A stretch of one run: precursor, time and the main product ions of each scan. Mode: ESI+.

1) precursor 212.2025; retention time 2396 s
195.1252	840
195.0204	514
181.0059	252
179.0256	295
177.1673	999
167.0257	470
166.9892	361
153.0099	233
149.0626	280
137.1353	243
135.1196	259
133.0882	573
121.1032	823
107.0873	296

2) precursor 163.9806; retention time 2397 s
151.0466	347
150.9722	257
149.0317	420
147.0771	336
147.0457	401
145.0672	346
137.0318	999
129.0563	468
122.0982	663
119.0210	718
117.0716	295
115.0421	268
105.0351	467
101.0105	536

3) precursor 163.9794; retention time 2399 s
151.0472	298
150.9701	285
147.0793	332
147.0460	416
145.0677	348
137.0315	999
129.0568	490
122.0984	675
121.0668	284
119.0209	683
117.0716	291
115.0428	299
105.0354	369
101.0096	353

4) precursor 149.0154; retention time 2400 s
134.9995	270
133.0655	112
132.1036	595
132.0849	121
131.0873	155
131.0522	999
130.0530	155
121.1026	217
116.0725	358
115.0406	125
113.0617	112
105.0705	119
105.0355	358
103.0557	243

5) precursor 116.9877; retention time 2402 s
116.9843	35
115.0570	114
112.9948	12
101.0616	18
100.9962	13
100.1139	999
100.0791	241
100.0514	12
99.0491	84
98.9880	14
98.0703	31
84.9434	26

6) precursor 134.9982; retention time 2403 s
134.9996	252
133.0305	136
121.0904	124
119.0862	82
118.0695	80
117.0737	190
116.9889	149
116.0724	356
115.0579	107
109.0125	999
108.0846	81
107.0890	255
107.0514	766
106.0742	104

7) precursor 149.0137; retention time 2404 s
135.0002	166
133.0672	143
132.1046	738
132.0825	167
131.0884	246
131.0510	999
130.0524	251
121.1043	228
116.9891	141
116.0728	398
107.0867	145
105.0716	201
105.0344	430
103.0559	183

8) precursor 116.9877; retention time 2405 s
115.0572	111
101.9088	17
101.0827	13
101.0629	34
100.1139	999
100.0777	293
99.0469	33

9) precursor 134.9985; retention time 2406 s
134.9997	167
133.0324	140
119.0873	131
118.0685	90
117.0732	144
116.9878	211
116.0714	195
109.0130	999
107.0878	255
107.0515	576
106.0686	84
105.0731	63
103.0415	83
102.0933	103

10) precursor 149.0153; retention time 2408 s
134.9993	233
132.1041	833
131.0881	168
131.0518	999
130.0895	193
130.0526	209
121.1038	299
116.9889	218
116.0730	423
115.0412	249
114.0952	168
105.0716	211
105.0359	442
103.0559	266

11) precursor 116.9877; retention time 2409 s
115.0569	217
114.0053	12
101.0611	22
100.1140	999
100.0782	333
99.0464	119
98.0882	11

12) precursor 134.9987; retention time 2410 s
134.9994	174
133.0306	110
121.0907	124
120.0817	70
118.0674	85
117.0732	148
116.9886	145
116.0727	333
109.0118	999
108.0844	86
107.0877	268
107.0516	543
103.0410	102
102.0925	71

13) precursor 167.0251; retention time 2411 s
167.0258	50
153.0099	641
151.0988	47
139.0533	95
139.0282	47
138.9938	195
135.0458	65
134.9988	470
121.0853	48
120.9831	141
120.0833	168
116.9880	356
111.0225	999
105.0355	103

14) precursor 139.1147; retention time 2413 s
139.1141	446
122.0457	51
121.1030	101
121.0418	999
120.9824	10
105.0711	17

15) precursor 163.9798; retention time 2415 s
150.9709	235
149.0326	230
147.0810	225
147.0662	217
147.0468	328
145.0678	242
137.0319	999
129.0566	330
122.0989	490
120.1041	222
119.0214	685
117.0718	211
105.0353	253
101.0103	406

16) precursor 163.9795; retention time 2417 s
151.0468	277
150.9710	280
149.0322	320
147.0776	232
147.0464	326
145.0668	223
137.0320	999
133.0331	243
129.0578	331
122.0990	525
120.1041	239
119.0209	822
105.0354	347
101.0107	387

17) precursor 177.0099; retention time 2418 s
167.0260	441
163.0487	822
162.9620	182
161.0844	169
159.0824	209
149.0251	999
143.0734	179
135.1193	157
131.0875	144
129.0571	249
121.1031	728
115.0774	195
111.0463	155
107.0868	258

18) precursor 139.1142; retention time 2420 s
139.1141	540
122.0451	54
121.1030	115
121.0419	999
105.0724	19

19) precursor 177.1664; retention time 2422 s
177.1671	999
167.0270	413
163.0485	739
161.0844	242
159.0828	206
149.0255	996
143.0727	243
135.1195	168
131.0877	152
129.0568	866
121.1035	925
115.0774	252
111.0463	229
107.0876	280

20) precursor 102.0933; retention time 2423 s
102.1299	428
102.0933	999
102.0560	5
101.0799	132

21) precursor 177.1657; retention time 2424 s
177.1670	999
167.0269	359
163.0481	682
161.0846	191
159.0824	215
149.0254	884
143.0727	193
135.1196	177
131.0882	129
129.0572	467
121.1032	857
115.0778	231
111.0466	173
107.0877	304

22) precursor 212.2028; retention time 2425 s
195.1253	347
195.0199	178
179.0265	95
178.1706	92
177.1673	999
167.0262	164
166.9880	107
149.0623	115
137.1348	222
135.1192	243
133.0880	241
121.1032	869
109.1031	190
107.0873	256

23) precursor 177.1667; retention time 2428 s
177.1670	999
167.0267	407
163.0484	745
161.0841	250
159.0826	225
149.0249	958
143.0727	217
135.1195	188
131.0880	155
129.0567	723
121.1035	883
115.0774	268
111.0457	226
107.0875	320

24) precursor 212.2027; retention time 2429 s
195.1255	492
195.0197	377
179.0263	210
177.1669	999
167.0249	339
166.9899	197
149.0625	169
149.0148	167
137.1352	211
135.1192	245
133.0887	340
121.1033	867
109.1034	190
107.0875	275

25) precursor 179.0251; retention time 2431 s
179.0263	999
165.0109	916
163.1358	209
163.0790	734
161.1351	280
161.0966	324
161.0616	226
161.0330	299
151.0432	334
151.0312	370
129.0573	356
121.0668	267
119.0874	377
105.0353	682

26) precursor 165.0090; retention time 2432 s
165.0096	350
151.0475	191
150.9712	116
149.1203	117
149.0632	120
147.0815	107
138.0329	89
137.0320	569
136.9550	119
133.0338	132
120.0826	999
119.0879	95
119.0211	434
101.0101	299

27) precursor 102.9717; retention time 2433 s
103.1321	105
103.0961	142
102.1302	548
102.0939	999
102.0560	18

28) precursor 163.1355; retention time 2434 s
149.0320	733
147.0682	190
147.0466	254
145.0675	999
132.0822	269
130.0644	202
129.0570	319
127.0779	220
122.0981	384
121.0668	779
117.0718	779
115.0549	199
115.0410	195
105.0353	875

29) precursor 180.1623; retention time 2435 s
167.0554	225
167.0244	264
166.9894	237
163.1352	272
163.0786	999
163.0425	384
153.0098	854
149.0267	522
138.9933	245
134.9989	694
123.0466	389
121.0672	266
116.9879	507
105.0354	737

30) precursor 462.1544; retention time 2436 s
447.1071	158
446.1292	156
445.1306	736
430.1048	185
429.0974	609
360.0361	189
359.0352	999
357.0555	113
239.0995	50
225.0472	116
223.0654	188
177.1139	60
167.0589	508
133.0915	92

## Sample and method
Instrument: Bruker qTOF
Preparation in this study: 1 micromolar amino acid standard mix analysed on a Bruker HD qTOF.
Sample: run type: standard; material: amino acid standard mix, 1 micromolar
Dataset: amino acid standard
Keywords: Amino acid standard
